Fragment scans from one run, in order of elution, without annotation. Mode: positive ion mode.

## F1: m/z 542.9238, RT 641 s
m/e  abundance
135.002  1000
200.951  414
226.949  139
134.020  131
134.973  110
270.968  105
137.117  66
158.966  66
242.935  59
299.115  56
174.995  55

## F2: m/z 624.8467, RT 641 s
m/e  abundance
622.025  1000
158.963  370
226.950  320
216.920  212
540.009  191
623.032  132
200.951  102
218.911  93
226.918  84
558.020  81
477.993  73
475.995  71
622.994  69
393.981  69
393.957  65
541.004  59
311.946  56
135.002  52
227.946  51
328.956  45
413.960  44
176.083  41
539.944  40

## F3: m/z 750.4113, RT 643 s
m/e  abundance
709.380  1000
711.383  416
710.390  409
712.387  176
226.948  168
711.272  117
216.922  109
270.974  98
711.200  69
712.300  59
158.963  58
271.977  54
135.003  51
693.369  37
709.198  37
709.237  37
616.544  36
218.918  35
655.267  34
709.155  34
149.127  30

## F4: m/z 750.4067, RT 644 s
m/e  abundance
709.380  1000
711.375  575
710.389  390
712.381  234
270.969  139
226.954  128
135.003  97
158.961  60
709.185  55
197.186  49
366.023  48
200.952  44
327.236  43
710.252  41
271.993  41
162.048  40
226.925  39
693.296  37
616.563  36
710.164  35
284.861  34
299.130  34
628.248  34
256.956  34
694.297  33
220.931  33
342.069  33
693.349  32

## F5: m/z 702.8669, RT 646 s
m/e  abundance
226.950  1000
184.072  456
158.964  274
294.935  125
226.901  66
362.932  62
362.899  40
227.954  32

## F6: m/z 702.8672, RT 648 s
m/e  abundance
226.950  1000
184.075  407
158.965  231
294.933  102
362.937  57
227.962  51

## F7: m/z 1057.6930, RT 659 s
m/e  abundance
226.950  1000
158.964  715
853.725  155
158.933  119
725.552  83
854.715  68
270.971  68
665.210  65
226.900  60
447.910  55
446.857  53

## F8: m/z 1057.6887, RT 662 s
m/e  abundance
226.948  1000
158.963  507
362.921  139
430.899  96
158.933  72
854.726  72
160.067  62
294.927  53
673.983  51

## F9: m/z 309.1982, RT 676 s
m/e  abundance
279.073  1000
280.081  95
175.026  92
264.055  89
277.077  55
194.189  53
236.083  50
264.031  50
138.121  50
253.071  49
266.124  48
239.068  48

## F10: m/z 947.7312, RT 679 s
m/e  abundance
879.750  1000
880.761  437
881.756  174
880.661  134
599.486  66
624.491  65
879.600  65
226.957  61
879.518  56
158.969  55
882.646  51
597.433  48
625.531  46
247.235  41
362.924  41
156.944  40

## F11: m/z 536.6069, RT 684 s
m/e  abundance
536.613  1000
142.161  55
321.103  50
187.067  49

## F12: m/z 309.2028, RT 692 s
m/e  abundance
279.072  1000
280.083  129
121.105  76
239.063  72
280.027  65
264.050  62
259.071  59
192.146  52
195.112  50
137.126  49
259.046  49

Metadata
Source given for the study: animalia
Acquired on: maXis
Preparation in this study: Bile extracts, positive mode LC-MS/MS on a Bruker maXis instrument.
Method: positive mode LC-MS/MS, maXis
Material: bile
Study: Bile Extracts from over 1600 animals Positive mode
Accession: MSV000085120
